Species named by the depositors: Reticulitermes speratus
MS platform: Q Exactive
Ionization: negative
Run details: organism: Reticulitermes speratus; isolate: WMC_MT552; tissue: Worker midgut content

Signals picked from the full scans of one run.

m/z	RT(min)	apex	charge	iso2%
532.924	33.50	1.9e4	-	-
810.527	33.53	3.5e4	1	-
858.547	33.56	2.9e4	1	-
788.535	33.56	2.5e4	-	-
409.956	33.59	3.0e4	-	-
850.552	33.59	2.9e4	-	-
294.953	33.59	1.9e4	-	-
533.806	33.59	1.6e4	-	-
437.989	33.59	1.4e4	-	-
504.802	33.67	4.1e4	-	-
350.858	33.67	3.6e4	-	-
307.856	33.67	3.5e4	-	-
432.820	33.67	3.0e4	-	-
482.811	33.67	2.6e4	-	-
440.924	33.67	2.4e4	-	-
437.847	33.67	2.0e4	-	-
268.007	33.67	1.9e4	-	-
440.791	33.67	1.8e4	-	-
434.892	33.67	1.8e4	-	-
516.240	33.67	1.7e4	-	-
399.854	33.67	1.6e4	-	-
778.558	33.67	1.5e4	-	-
434.872	33.67	1.5e4	-	-
588.763	33.67	1.4e4	-	-
557.833	33.71	3.3e4	-	-
588.476	33.71	3.2e4	-	-
315.050	33.71	1.4e4	-	-
841.568	33.75	3.8e4	1	-
875.564	33.75	2.3e4	-	-
857.543	33.75	2.2e4	-	-
770.495	33.75	1.7e4	-	-
786.468	33.75	1.6e4	-	-
376.891	33.75	1.4e4	-	-
283.929	33.75	1.4e4	-	-
848.484	33.78	2.4e4	-	-
446.905	33.78	1.9e4	-	-
523.849	33.78	1.7e4	-	-
792.538	33.85	2.4e4	-	-
357.854	33.88	1.5e4	-	-
232.931	33.92	2.4e4	-	-
279.857	33.92	2.4e4	-	-
755.536	33.92	2.0e4	-	-
271.921	33.92	1.7e4	-	-
884.563	33.92	1.6e4	-	-
854.504	33.96	4.1e4	-	-
816.455	33.96	2.2e4	-	-
344.979	33.96	1.8e4	-	-
385.056	33.96	1.4e4	-	-
570.465	34.00	2.7e4	-	-
480.990	34.00	2.2e4	-	-
327.859	34.00	1.9e4	-	-
242.176	34.00	1.4e4	-	-
779.563	34.04	4.1e4	-	-
774.529	34.04	1.7e4	-	-
296.882	34.07	2.0e4	-	-
278.987	34.07	1.6e4	-	-
416.846	34.13	4.0e4	-	-
315.893	34.13	3.8e4	-	-
309.857	34.13	3.5e4	-	-
469.780	34.13	3.5e4	-	-
264.030	34.13	3.4e4	-	-
236.929	34.13	3.3e4	-	-
703.511	34.13	2.9e4	-	-
241.946	34.13	2.5e4	-	-
371.004	34.13	2.2e4	-	-
440.791	34.13	1.9e4	-	-
266.968	34.13	1.8e4	-	-
377.845	34.13	1.7e4	-	-
501.858	34.13	1.6e4	-	-
251.982	34.13	1.5e4	-	-
492.805	34.13	1.5e4	-	-
257.913	34.13	1.4e4	-	-
861.390	34.13	1.4e4	-	-
530.866	34.17	1.8e4	-	-
396.890	34.17	1.8e4	-	-
400.909	34.17	1.8e4	-	-
356.922	34.17	1.7e4	-	-
533.806	34.17	1.7e4	-	-
608.811	34.17	1.7e4	-	-
454.892	34.17	1.5e4	-	-
500.844	34.20	1.9e4	-	-
438.918	34.20	1.8e4	-	-
427.856	34.20	1.7e4	-	-
539.265	34.20	1.5e4	-	-
508.874	34.20	1.4e4	-	-
631.515	34.23	2.7e4	-	-
523.849	34.23	1.6e4	-	-
447.923	34.23	1.5e4	-	-
659.549	34.23	1.5e4	-	-
453.821	34.23	1.5e4	-	-
474.835	34.23	1.5e4	-	-
446.905	34.23	1.4e4	-	-
854.591	34.27	3.3e4	1	-
737.521	34.27	2.1e4	-	-
713.513	34.27	2.0e4	-	-
316.876	34.27	1.5e4	-	-
358.921	34.27	1.5e4	-	-
428.838	34.27	1.4e4	-	-
401.882	34.27	1.4e4	-	-
863.565	34.30	4.0e4	-	-
753.495	34.30	1.7e4	-	-
468.896	34.30	1.7e4	-	-
498.179	34.30	1.7e4	-	-
516.818	34.30	1.6e4	-	-
333.939	34.30	1.4e4	-	-
794.546	34.34	3.1e4	1	-
931.531	34.34	2.3e4	-	-
807.585	34.34	1.7e4	-	-
689.552	34.34	1.4e4	-	-
254.906	34.34	1.4e4	-	-
915.557	34.38	3.1e4	-	-
764.524	34.41	3.6e4	-	-
792.539	34.41	2.6e4	-	-
634.408	34.41	1.6e4	-	-
650.404	34.41	1.4e4	-	-
602.492	34.45	2.1e4	-	-
796.510	34.45	1.9e4	-	-
601.794	34.45	1.5e4	-	-
430.885	34.45	1.5e4	-	-
494.827	34.48	2.8e4	-	-
788.589	34.48	2.7e4	-	-
562.814	34.48	2.2e4	-	-
484.870	34.48	2.0e4	-	-
305.917	34.51	1.8e4	-	-
384.863	34.51	1.4e4	-	-
425.841	34.55	2.2e4	-	-
294.953	34.55	1.6e4	-	-
324.882	34.55	1.6e4	-	-
273.893	34.55	1.5e4	-	-
487.811	34.55	1.5e4	-	-
249.149	34.55	1.4e4	-	-
232.914	34.55	1.4e4	-	-
843.584	34.58	4.1e4	-	-
859.557	34.58	3.7e4	-	-
717.555	34.58	3.6e4	-	-
304.939	34.62	1.6e4	-	-
307.937	34.62	1.5e4	-	-
369.870	34.62	1.4e4	-	-
327.955	34.66	2.8e4	-	-
432.856	34.66	2.2e4	-	-
224.965	34.66	1.5e4	-	-
288.927	34.66	1.4e4	-	-
878.507	34.69	3.7e4	-	-
848.601	34.69	3.5e4	1	-
1024.510	34.69	3.4e4	-	-
1009.551	34.69	3.3e4	-	-
1018.493	34.69	3.1e4	1	-
631.515	34.69	3.0e4	-	-
931.553	34.69	2.9e4	-	-
995.503	34.69	2.2e4	-	-
966.549	34.69	2.0e4	-	-
947.527	34.69	1.7e4	-	-
718.559	34.69	1.6e4	-	-
862.533	34.73	4.1e4	-	-
949.508	34.73	3.4e4	1	-
876.505	34.73	2.8e4	-	-
919.557	34.73	2.5e4	-	-
1040.484	34.73	2.4e4	-	-
1063.487	34.73	2.2e4	-	-
815.598	34.73	2.2e4	-	-
442.882	34.73	2.1e4	-	-
889.581	34.76	3.0e4	1	-
428.779	34.76	2.0e4	-	-
703.262	34.76	1.8e4	-	-
437.989	34.76	1.5e4	-	-
585.819	34.76	1.4e4	-	-
572.480	34.79	2.6e4	-	-
229.937	34.83	1.4e4	-	-
523.330	34.86	3.8e4	-	-
307.856	34.86	2.6e4	-	-
547.153	34.86	1.4e4	-	-
231.871	34.86	1.4e4	-	-
701.560	34.90	3.2e4	-	-
817.607	34.94	4.1e4	-	-
1066.498	34.94	2.7e4	-	-
770.533	34.94	2.5e4	-	-
268.007	34.97	3.9e4	-	-
348.859	34.97	3.7e4	-	-
1616.178	34.97	2.8e4	-	-
1105.479	34.97	2.5e4	-	-
291.883	34.97	2.4e4	-	-
222.984	34.97	1.8e4	-	-
343.045	34.97	1.8e4	-	-
241.946	34.97	1.4e4	-	-
992.564	35.01	3.7e4	-	-
984.545	35.01	2.9e4	-	-
624.519	35.01	2.8e4	-	-
964.572	35.01	2.4e4	-	-
698.910	35.01	1.9e4	-	-
296.997	35.05	2.6e4	-	-
396.991	35.09	3.8e4	-	-
772.592	35.09	3.0e4	-	-
252.996	35.09	2.4e4	-	-
363.876	35.09	2.1e4	-	-
972.510	35.09	1.9e4	-	-
877.579	35.12	3.6e4	-	-
1050.525	35.12	3.6e4	-	-
739.536	35.12	2.8e4	-	-
462.878	35.12	2.7e4	-	-
257.954	35.12	2.4e4	-	-
755.510	35.12	1.9e4	-	-
260.932	35.12	1.4e4	-	-
348.895	35.16	2.8e4	-	-
388.875	35.16	2.7e4	-	-
730.538	35.16	2.7e4	-	-
449.845	35.16	2.6e4	-	-
324.943	35.16	1.5e4	-	-
790.454	35.20	2.7e4	-	-
469.137	35.20	2.4e4	-	-
440.887	35.20	2.0e4	-	-
253.960	35.20	1.4e4	-	-
227.894	35.20	1.4e4	-	-
914.467	35.24	4.1e4	-	-
774.482	35.24	3.9e4	-	-
789.612	35.24	3.3e4	1	-
816.447	35.24	3.3e4	-	-
779.517	35.24	3.1e4	-	-
861.452	35.24	2.9e4	-	-
907.449	35.24	2.7e4	-	-
517.832	35.24	2.7e4	-	-
862.454	35.24	2.6e4	-	-
930.442	35.24	2.4e4	-	-
524.848	35.24	2.4e4	-	-
355.101	35.24	2.3e4	-	-
546.840	35.24	2.1e4	-	-
412.864	35.24	2.1e4	-	-
889.582	35.27	3.9e4	-	-
472.836	35.27	2.1e4	-	-
426.839	35.27	2.0e4	-	-
391.851	35.27	1.8e4	-	-
487.810	35.27	1.4e4	-	-
325.906	35.31	1.7e4	-	-
494.826	35.31	1.7e4	-	-
364.869	35.34	2.5e4	-	-
447.923	35.34	1.4e4	-	-
425.841	35.34	1.4e4	-	-
886.578	35.42	4.1e4	-	-
242.175	35.45	2.8e4	-	-
713.558	35.49	3.2e4	-	-
368.005	35.49	2.0e4	-	-
446.987	35.60	4.0e4	-	-
704.523	35.60	3.8e4	-	-
469.137	35.60	3.0e4	-	-
616.507	35.67	4.1e4	-	-
420.841	35.67	3.4e4	-	-
323.900	35.67	3.1e4	-	-
726.544	35.67	2.5e4	-	-
306.859	35.75	2.6e4	-	-
443.831	35.75	1.5e4	-	-
458.860	35.75	1.4e4	-	-
660.708	35.79	2.7e4	-	-
885.573	35.79	2.7e4	-	-
902.552	35.79	2.4e4	-	-
686.568	35.79	1.5e4	-	-
608.525	35.82	3.4e4	-	-
869.600	35.82	3.1e4	-	-
547.154	35.82	1.7e4	-	-
673.565	35.82	1.6e4	-	-
487.810	35.85	2.2e4	-	-
257.954	35.85	2.1e4	-	-
474.835	35.85	1.9e4	-	-
259.934	35.85	1.6e4	-	-
382.000	35.85	1.4e4	-	-
685.564	35.89	3.8e4	-	-
798.526	35.89	3.6e4	1	-
814.500	35.89	3.1e4	-	-
712.528	35.89	2.9e4	-	-
350.858	35.89	2.1e4	-	-
425.841	35.89	1.8e4	-	-
333.939	35.89	1.4e4	-	-
233.946	35.92	2.0e4	-	-
903.556	35.92	1.7e4	-	-
303.939	35.96	1.7e4	-	-
790.597	35.99	2.0e4	-	-
616.507	36.02	3.7e4	1	-
844.606	36.02	3.5e4	-	-
643.526	36.02	2.1e4	-	-
667.515	36.02	1.6e4	-	-
393.893	36.02	1.4e4	-	-
601.794	36.02	1.4e4	-	-
286.970	36.06	3.3e4	-	-
384.863	36.06	1.6e4	-	-
449.846	36.09	2.8e4	-	-
427.856	36.09	1.6e4	-	-
731.572	36.12	4.0e4	1	-
344.877	36.12	2.6e4	-	-
409.867	36.12	2.5e4	-	-
713.561	36.12	1.5e4	-	-
379.936	36.16	2.6e4	-	-
592.836	36.16	1.7e4	-	-
448.831	36.16	1.6e4	-	-
585.820	36.16	1.5e4	-	-
440.924	36.16	1.4e4	-	-
353.896	36.19	2.4e4	-	-
504.802	36.19	2.3e4	-	-
453.821	36.19	1.7e4	-	-
555.798	36.19	1.5e4	-	-
424.818	36.19	1.5e4	-	-
356.922	36.23	1.8e4	-	-
439.415	36.23	1.7e4	-	-
308.961	36.23	1.4e4	-	-
623.785	36.23	1.4e4	-	-
411.882	36.29	2.1e4	-	-
500.844	36.29	2.1e4	-	-
358.921	36.29	2.0e4	-	-
442.882	36.29	1.8e4	-	-
625.516	36.33	3.2e4	-	-
530.866	36.33	2.0e4	-	-
845.611	36.33	2.0e4	-	-
768.516	36.33	1.7e4	-	-
860.497	36.33	1.7e4	-	-
516.817	36.33	1.7e4	-	-
264.874	36.33	1.5e4	-	-
317.880	36.33	1.4e4	-	-
451.867	36.33	1.4e4	-	-
614.828	36.33	1.4e4	-	-
524.849	36.36	2.9e4	-	-
540.823	36.36	2.6e4	-	-
630.802	36.36	2.0e4	-	-
468.823	36.36	1.6e4	-	-
304.939	36.36	1.5e4	-	-
765.553	36.36	1.4e4	-	-
484.870	36.39	2.1e4	-	-
508.874	36.39	1.7e4	-	-
336.931	36.43	1.8e4	-	-
581.374	36.43	1.6e4	-	-
254.906	36.43	1.5e4	-	-
396.890	36.43	1.4e4	-	-
452.850	36.43	1.4e4	-	-
840.612	36.47	2.1e4	-	-
578.788	36.47	1.7e4	-	-
357.854	36.47	1.6e4	-	-
434.872	36.47	1.4e4	-	-
354.957	36.50	1.7e4	-	-
370.931	36.50	1.7e4	-	-
608.811	36.50	1.7e4	-	-
523.849	36.50	1.4e4	-	-
702.544	36.53	3.5e4	1	-
270.880	36.53	2.2e4	-	-
400.909	36.53	2.1e4	-	-
253.960	36.53	2.1e4	-	-
302.943	36.53	2.1e4	-	-
824.543	36.53	2.1e4	-	-
324.882	36.53	2.1e4	-	-
439.887	36.53	2.0e4	-	-
316.876	36.53	2.0e4	-	-
452.042	36.53	1.9e4	-	-
248.909	36.53	1.8e4	-	-
501.858	36.53	1.8e4	-	-
532.791	36.53	1.7e4	-	-
348.940	36.53	1.7e4	-	-
359.870	36.53	1.7e4	-	-
331.932	36.53	1.6e4	-	-
266.968	36.53	1.5e4	-	-
313.238	36.53	1.5e4	-	-
463.896	36.53	1.5e4	-	-
369.870	36.53	1.5e4	-	-
376.891	36.53	1.5e4	-	-
891.596	36.57	2.8e4	-	-
446.905	36.57	1.8e4	-	-
294.953	36.57	1.6e4	-	-
874.580	36.57	1.5e4	-	-
794.531	36.60	1.8e4	-	-
388.875	36.64	3.9e4	-	-
361.889	36.64	2.3e4	-	-
475.812	36.64	2.2e4	-	-
286.865	36.64	1.4e4	-	-
630.523	36.67	1.5e4	-	-
949.646	36.70	2.9e4	-	-
305.917	36.70	1.7e4	-	-
322.886	36.73	2.5e4	-	-
327.877	36.73	1.5e4	-	-
861.390	36.73	1.5e4	-	-
243.947	36.73	1.4e4	-	-
1046.524	36.77	3.0e4	-	-
655.497	36.77	3.0e4	-	-
890.564	36.77	2.7e4	-	-
884.571	36.77	2.4e4	-	-
700.584	36.77	2.0e4	-	-
1068.514	36.77	2.0e4	-	-
876.632	36.80	2.5e4	1	-
1001.534	36.80	2.1e4	-	-
906.538	36.83	3.1e4	-	-
557.832	36.83	2.6e4	-	-
946.584	36.83	2.6e4	-	-
504.078	36.83	1.6e4	-	-
257.913	36.83	1.4e4	-	-
366.905	36.87	2.8e4	-	-
859.625	36.87	2.4e4	-	-
392.032	36.87	1.6e4	-	-
462.032	36.87	1.4e4	-	-
746.561	36.90	4.2e4	-	-
257.919	36.90	4.1e4	-	-
856.501	36.90	2.6e4	-	-
878.493	36.90	2.5e4	-	-
321.904	36.90	2.2e4	-	-
342.117	36.90	2.0e4	-	-
248.900	36.90	1.7e4	-	-
231.871	36.90	1.5e4	-	-
221.842	36.90	1.4e4	-	-
